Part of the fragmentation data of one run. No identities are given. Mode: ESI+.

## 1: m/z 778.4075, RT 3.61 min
> pic 778.4061 / 100
> pic 693.3566 / 21
> pic 608.3006 / 7
> pic 694.3568 / 4
> pic 355.1940 / 3
> pic 213.1244 / 3
> pic 441.2474 / 2
> pic 647.2617 / 2
> pic 732.3762 / 2
> pic 609.2969 / 2
> pic 226.1259 / 2
> pic 113.1024 / 2
> pic 162.0596 / 2
> pic 233.1654 / 2
> pic 252.0553 / 2
> pic 263.1634 / 2
> pic 420.1876 / 2
> pic 676.3613 / 2

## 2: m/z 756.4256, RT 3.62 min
> pic 355.1964 / 100
> pic 270.1440 / 71
> pic 440.2481 / 44
> pic 356.1991 / 22
> pic 199.1100 / 15
> pic 441.2532 / 14
> pic 244.1284 / 13
> pic 232.0605 / 9
> pic 271.1476 / 7
> pic 242.1517 / 7
> pic 653.3613 / 6
> pic 299.1709 / 5
> pic 200.1140 / 4
> pic 147.0758 / 4
> pic 345.1403 / 3
> pic 357.2058 / 3
> pic 245.1307 / 3
> pic 384.2286 / 3

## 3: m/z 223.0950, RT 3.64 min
> pic 195.0907 / 100
> pic 150.0956 / 38
> pic 152.1087 / 25
> pic 194.0809 / 25
> pic 109.1066 / 18
> pic 206.1193 / 14
> pic 110.1008 / 12
> pic 153.1124 / 12
> pic 180.0651 / 11
> pic 164.1124 / 11
> pic 196.0964 / 10
> pic 168.9862 / 9
> pic 121.1046 / 9
> pic 189.0918 / 9
> pic 95.0899 / 8
> pic 136.1150 / 8
> pic 135.0804 / 8
> pic 137.0915 / 8

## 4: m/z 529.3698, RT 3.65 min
> pic 299.1702 / 100
> pic 242.1495 / 65
> pic 118.1270 / 40
> pic 129.1058 / 37
> pic 384.2601 / 25
> pic 224.1377 / 25
> pic 185.0991 / 24
> pic 313.1879 / 23
> pic 484.2827 / 23
> pic 225.1584 / 21
> pic 423.1943 / 21
> pic 197.1678 / 20
> pic 127.0342 / 15
> pic 412.2511 / 15
> pic 228.1397 / 15
> pic 171.1162 / 14
> pic 256.1620 / 13
> pic 143.1226 / 12

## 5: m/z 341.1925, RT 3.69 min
> pic 341.1920 / 100
> pic 323.1855 / 4
> pic 145.0479 / 1
> pic 305.1825 / 1
> pic 201.1238 / 1
> pic 339.1772 / 1
> pic 227.1137 / 1
> pic 234.1255 / 1
> pic 151.0727 / 1
> pic 177.1278 / 1
> pic 228.0545 / 1
> pic 181.0547 / 1
> pic 124.9990 / 1
> pic 139.0572 / 1
> pic 103.0608 / 1
> pic 167.1013 / 1
> pic 138.0436 / 1
> pic 145.1067 / 1

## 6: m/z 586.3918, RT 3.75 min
> pic 213.1257 / 100
> pic 341.1950 / 40
> pic 214.1196 / 35
> pic 367.2294 / 27
> pic 558.0029 / 21
> pic 356.1915 / 20
> pic 558.0346 / 19
> pic 257.1267 / 19
> pic 440.2182 / 14
> pic 343.1562 / 12
> pic 229.1592 / 11
> pic 283.1835 / 11
> pic 243.1476 / 11
> pic 357.1898 / 10
> pic 116.0726 / 10
> pic 476.0052 / 10
> pic 129.1023 / 10
> pic 299.1708 / 9

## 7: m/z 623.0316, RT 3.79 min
> pic 623.0314 / 100
> pic 540.0051 / 94
> pic 477.9889 / 35
> pic 558.0161 / 30
> pic 475.9937 / 19
> pic 393.9701 / 18
> pic 455.9870 / 16
> pic 413.9762 / 13
> pic 415.9705 / 12
> pic 541.0078 / 11
> pic 331.9531 / 10
> pic 351.9594 / 6
> pic 457.9826 / 6
> pic 289.9415 / 5
> pic 559.0174 / 5
> pic 353.9553 / 4
> pic 291.9371 / 4
> pic 287.9466 / 4

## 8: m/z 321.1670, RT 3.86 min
> pic 321.1656 / 100
> pic 319.1484 / 38
> pic 179.0325 / 10
> pic 176.0720 / 6
> pic 191.0940 / 5
> pic 223.1212 / 4
> pic 195.1204 / 4
> pic 139.1198 / 4
> pic 209.0577 / 4
> pic 213.1309 / 4
> pic 115.0439 / 4
> pic 123.0889 / 4
> pic 121.1049 / 4
> pic 273.0236 / 4
> pic 127.0383 / 4
> pic 212.1522 / 4
> pic 257.1016 / 4
> pic 152.0531 / 4

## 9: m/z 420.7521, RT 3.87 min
> pic 245.1290 / 100
> pic 268.1655 / 99
> pic 183.1144 / 59
> pic 384.2153 / 50
> pic 217.1348 / 48
> pic 339.2035 / 46
> pic 342.1811 / 43
> pic 155.1207 / 32
> pic 402.2267 / 32
> pic 330.1833 / 26
> pic 366.2042 / 23
> pic 173.1304 / 18
> pic 269.1668 / 16
> pic 246.1323 / 13
> pic 415.2316 / 13
> pic 385.2188 / 12
> pic 367.2084 / 10
> pic 240.1710 / 9

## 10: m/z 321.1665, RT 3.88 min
> pic 321.1658 / 100
> pic 319.1498 / 52
> pic 213.1700 / 16
> pic 179.0284 / 10
> pic 102.0633 / 10
> pic 226.0709 / 8
> pic 151.0779 / 7
> pic 205.0384 / 7
> pic 103.0630 / 7
> pic 123.0476 / 7
> pic 141.1408 / 6
> pic 169.0839 / 6
> pic 187.1537 / 6
> pic 243.0508 / 6
> pic 145.0573 / 6
> pic 247.1590 / 6
> pic 267.2027 / 6
> pic 143.0899 / 6

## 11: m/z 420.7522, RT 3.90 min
> pic 245.1293 / 100
> pic 268.1666 / 95
> pic 260.0905 / 63
> pic 183.1141 / 55
> pic 217.1353 / 51
> pic 339.2028 / 49
> pic 384.2140 / 38
> pic 342.1810 / 33
> pic 155.1212 / 32
> pic 330.1798 / 28
> pic 173.1320 / 16
> pic 343.1813 / 14
> pic 120.0845 / 12
> pic 246.1320 / 12
> pic 269.1711 / 12
> pic 385.2212 / 11
> pic 312.1764 / 11
> pic 218.1390 / 11

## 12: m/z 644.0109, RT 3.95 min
> pic 341.1924 / 100
> pic 342.2006 / 25
> pic 327.1792 / 14
> pic 339.1771 / 12
> pic 644.0089 / 11
> pic 343.1992 / 10
> pic 602.0212 / 9
> pic 328.1759 / 8
> pic 215.1137 / 7
> pic 335.1402 / 5
> pic 230.0952 / 5
> pic 325.2024 / 5
> pic 325.1494 / 5
> pic 323.1812 / 5
> pic 351.2201 / 5
> pic 237.1269 / 5
> pic 110.0820 / 4
> pic 261.1870 / 4

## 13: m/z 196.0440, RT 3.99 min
> pic 180.0122 / 100
> pic 181.0228 / 43
> pic 196.0439 / 33
> pic 152.0194 / 27
> pic 135.0491 / 12
> pic 135.0209 / 11
> pic 164.0186 / 9
> pic 165.9956 / 6
> pic 177.9970 / 6
> pic 151.0089 / 5
> pic 138.0031 / 4
> pic 123.0222 / 4
> pic 107.0576 / 4
> pic 167.0002 / 4
> pic 183.0153 / 4
> pic 96.0589 / 3
> pic 153.0118 / 3
> pic 101.0280 / 3

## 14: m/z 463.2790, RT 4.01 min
> pic 268.1657 / 100
> pic 245.1289 / 84
> pic 339.2006 / 82
> pic 427.2337 / 63
> pic 183.1143 / 57
> pic 424.2546 / 44
> pic 217.1336 / 40
> pic 342.1795 / 36
> pic 330.1796 / 30
> pic 155.1196 / 23
> pic 269.1697 / 23
> pic 246.1350 / 22
> pic 173.1307 / 15
> pic 415.2336 / 14
> pic 120.0854 / 13
> pic 340.2093 / 12
> pic 343.1869 / 12
> pic 387.2391 / 11

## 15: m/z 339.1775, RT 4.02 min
> pic 339.1791 / 100
> pic 337.1599 / 19
> pic 241.1618 / 11
> pic 320.1898 / 7
> pic 323.1696 / 7
> pic 110.0760 / 7
> pic 321.1655 / 7
> pic 245.1946 / 6
> pic 185.1342 / 6
> pic 147.1215 / 6
> pic 166.0650 / 6
> pic 263.1592 / 6
> pic 261.7345 / 6
> pic 269.1577 / 5
> pic 99.0509 / 5
> pic 189.0502 / 5
> pic 133.0684 / 5
> pic 331.2156 / 5

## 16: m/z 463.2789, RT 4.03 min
> pic 268.1647 / 100
> pic 339.2016 / 79
> pic 245.1284 / 64
> pic 183.1155 / 56
> pic 427.2331 / 52
> pic 217.1353 / 35
> pic 330.1822 / 28
> pic 342.1802 / 27
> pic 424.2555 / 21
> pic 428.2364 / 21
> pic 269.1689 / 18
> pic 155.1199 / 16
> pic 173.1328 / 12
> pic 415.2328 / 11
> pic 416.2346 / 10
> pic 425.2592 / 8
> pic 343.1793 / 8
> pic 399.2394 / 7

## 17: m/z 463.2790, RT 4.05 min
> pic 245.1305 / 100
> pic 268.1656 / 99
> pic 339.2021 / 65
> pic 427.2331 / 56
> pic 183.1123 / 48
> pic 217.1312 / 42
> pic 424.2544 / 35
> pic 342.1779 / 32
> pic 155.1217 / 32
> pic 428.2339 / 22
> pic 330.1767 / 22
> pic 425.2625 / 20
> pic 415.2322 / 20
> pic 340.2043 / 18
> pic 269.1683 / 14
> pic 173.1319 / 10
> pic 399.2304 / 9
> pic 343.1838 / 9

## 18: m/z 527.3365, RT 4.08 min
> pic 282.1817 / 100
> pic 173.1306 / 77
> pic 197.1293 / 62
> pic 201.1248 / 43
> pic 169.1346 / 37
> pic 229.1560 / 32
> pic 283.1830 / 27
> pic 286.1751 / 24
> pic 228.1732 / 17
> pic 395.2634 / 16
> pic 356.2265 / 15
> pic 367.2693 / 14
> pic 357.2153 / 14
> pic 242.1502 / 13
> pic 257.1265 / 13
> pic 340.1843 / 12
> pic 118.1265 / 12
> pic 327.2076 / 11

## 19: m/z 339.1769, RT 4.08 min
> pic 339.1792 / 100
> pic 110.0746 / 16
> pic 211.0978 / 15
> pic 323.1795 / 14
> pic 259.1707 / 14
> pic 229.1204 / 13
> pic 193.1253 / 12
> pic 175.0793 / 12
> pic 105.0682 / 11
> pic 309.1372 / 10
> pic 237.1058 / 10
> pic 263.1573 / 10
> pic 203.1043 / 9
> pic 165.0660 / 9
> pic 321.1644 / 9
> pic 213.1277 / 8
> pic 288.1290 / 8
> pic 121.0731 / 8

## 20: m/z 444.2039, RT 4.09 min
> pic 304.1444 / 100
> pic 188.0719 / 61
> pic 157.0787 / 57
> pic 332.1395 / 56
> pic 151.0777 / 25
> pic 159.0959 / 19
> pic 146.0615 / 16
> pic 263.1664 / 14
> pic 185.0967 / 14
> pic 305.1458 / 14
> pic 217.1618 / 12
> pic 113.1015 / 11
> pic 120.0843 / 10
> pic 245.1521 / 10
> pic 132.0813 / 10
> pic 333.1411 / 10
> pic 281.1774 / 10
> pic 205.0973 / 10

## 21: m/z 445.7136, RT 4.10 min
> pic 304.1435 / 100
> pic 188.0723 / 79
> pic 332.1380 / 52
> pic 157.0794 / 34
> pic 305.1461 / 26
> pic 159.0954 / 25
> pic 185.0927 / 23
> pic 146.0628 / 21
> pic 157.0971 / 20
> pic 431.2049 / 17
> pic 205.0968 / 16
> pic 281.1729 / 15
> pic 263.1662 / 15
> pic 120.0838 / 14
> pic 333.1413 / 14
> pic 130.0706 / 10
> pic 245.1568 / 10
> pic 151.0771 / 9

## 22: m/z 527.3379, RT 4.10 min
> pic 282.1833 / 100
> pic 197.1274 / 50
> pic 173.1310 / 47
> pic 201.1275 / 35
> pic 286.1777 / 30
> pic 169.1374 / 22
> pic 339.2000 / 21
> pic 525.2829 / 18
> pic 395.2618 / 18
> pic 171.1487 / 18
> pic 185.0966 / 17
> pic 198.1362 / 15
> pic 275.1617 / 15
> pic 228.1714 / 13
> pic 523.3050 / 12
> pic 202.1173 / 12
> pic 214.1313 / 12
> pic 349.2055 / 12

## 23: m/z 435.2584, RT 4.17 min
> pic 199.1079 / 100
> pic 270.1443 / 80
> pic 355.1922 / 52
> pic 313.1830 / 33
> pic 242.1489 / 27
> pic 214.1189 / 27
> pic 299.1718 / 27
> pic 228.1337 / 26
> pic 128.0745 / 23
> pic 384.2177 / 20
> pic 200.1099 / 14
> pic 215.1224 / 9
> pic 100.0781 / 9
> pic 186.1296 / 9
> pic 370.2071 / 8
> pic 398.2350 / 8
> pic 271.1457 / 8
> pic 356.2051 / 8

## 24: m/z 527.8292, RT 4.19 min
> pic 282.1812 / 100
> pic 197.1297 / 62
> pic 173.1303 / 52
> pic 201.1246 / 40
> pic 229.1546 / 27
> pic 169.1371 / 27
> pic 283.1831 / 17
> pic 286.1758 / 16
> pic 395.2642 / 15
> pic 340.1884 / 11
> pic 357.2138 / 9
> pic 258.1075 / 9
> pic 118.1270 / 8
> pic 199.1437 / 8
> pic 367.2679 / 8
> pic 174.1340 / 8
> pic 242.1487 / 8
> pic 170.1367 / 7

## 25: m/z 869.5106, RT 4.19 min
> pic 355.1969 / 100
> pic 440.2508 / 78
> pic 270.1453 / 23
> pic 653.3585 / 23
> pic 441.2532 / 14
> pic 356.1999 / 14
> pic 738.4229 / 10
> pic 199.1113 / 9
> pic 654.3717 / 8
> pic 271.1506 / 8
> pic 568.3080 / 7
> pic 299.1694 / 6
> pic 242.1536 / 5
> pic 739.4122 / 5
> pic 655.3647 / 4
> pic 357.2021 / 3
> pic 442.2517 / 3
> pic 569.3264 / 3

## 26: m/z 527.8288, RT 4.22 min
> pic 282.1810 / 100
> pic 173.1322 / 53
> pic 197.1290 / 52
> pic 201.1248 / 44
> pic 283.1860 / 21
> pic 169.1338 / 20
> pic 395.2644 / 18
> pic 286.1726 / 17
> pic 229.1553 / 15
> pic 118.1280 / 12
> pic 340.1798 / 10
> pic 199.1458 / 9
> pic 357.2110 / 9
> pic 523.3191 / 9
> pic 242.1494 / 8
> pic 198.1331 / 7
> pic 258.1069 / 7
> pic 174.1341 / 7

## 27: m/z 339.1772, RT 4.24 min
> pic 339.1784 / 100
> pic 320.1971 / 17
> pic 147.1228 / 9
> pic 110.0756 / 8
> pic 109.0687 / 7
> pic 337.1653 / 7
> pic 145.1042 / 6
> pic 166.1353 / 6
> pic 179.1499 / 6
> pic 323.0470 / 6
> pic 193.0534 / 5
> pic 187.1555 / 5
> pic 161.0910 / 5
> pic 321.1619 / 5
> pic 323.1462 / 5
> pic 133.1001 / 5
> pic 296.0962 / 5
> pic 300.1260 / 5

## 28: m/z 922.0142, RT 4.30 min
> pic 922.0152 / 100
> pic 305.1734 / 49
> pic 287.1615 / 21
> pic 586.3109 / 7
> pic 339.1571 / 7
> pic 306.1757 / 6
> pic 585.3041 / 6
> pic 265.1765 / 5
> pic 639.2189 / 4
> pic 375.1221 / 4
> pic 199.0709 / 4
> pic 549.2933 / 4
> pic 288.1632 / 4
> pic 567.2913 / 4
> pic 639.2904 / 4
> pic 181.1312 / 3
> pic 586.2089 / 3
> pic 622.2774 / 3

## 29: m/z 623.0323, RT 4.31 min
> pic 623.0327 / 100
> pic 540.0056 / 97
> pic 477.9888 / 37
> pic 558.0172 / 34
> pic 393.9706 / 24
> pic 475.9928 / 20
> pic 455.9873 / 20
> pic 415.9730 / 14
> pic 413.9764 / 13
> pic 541.0089 / 13
> pic 331.9550 / 11
> pic 351.9588 / 9
> pic 289.9445 / 7
> pic 457.9830 / 6
> pic 353.9558 / 5
> pic 478.9863 / 5
> pic 287.9490 / 5
> pic 291.9402 / 4

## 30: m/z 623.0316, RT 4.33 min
> pic 623.0320 / 100
> pic 540.0056 / 98
> pic 477.9884 / 39
> pic 558.0165 / 33
> pic 475.9930 / 22
> pic 455.9864 / 20
> pic 393.9706 / 18
> pic 415.9734 / 14
> pic 413.9756 / 12
> pic 331.9536 / 12
> pic 541.0094 / 11
> pic 351.9597 / 7
> pic 457.9828 / 6
> pic 289.9434 / 6
> pic 478.9873 / 5
> pic 291.9377 / 4
> pic 559.0201 / 4
> pic 353.9547 / 4

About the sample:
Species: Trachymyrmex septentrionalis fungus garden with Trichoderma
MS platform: impact
Treatment: Trichoderma sp. JKS1879
Extract: dichloromethane-methanol 2:1
Material: fungus garden
Study: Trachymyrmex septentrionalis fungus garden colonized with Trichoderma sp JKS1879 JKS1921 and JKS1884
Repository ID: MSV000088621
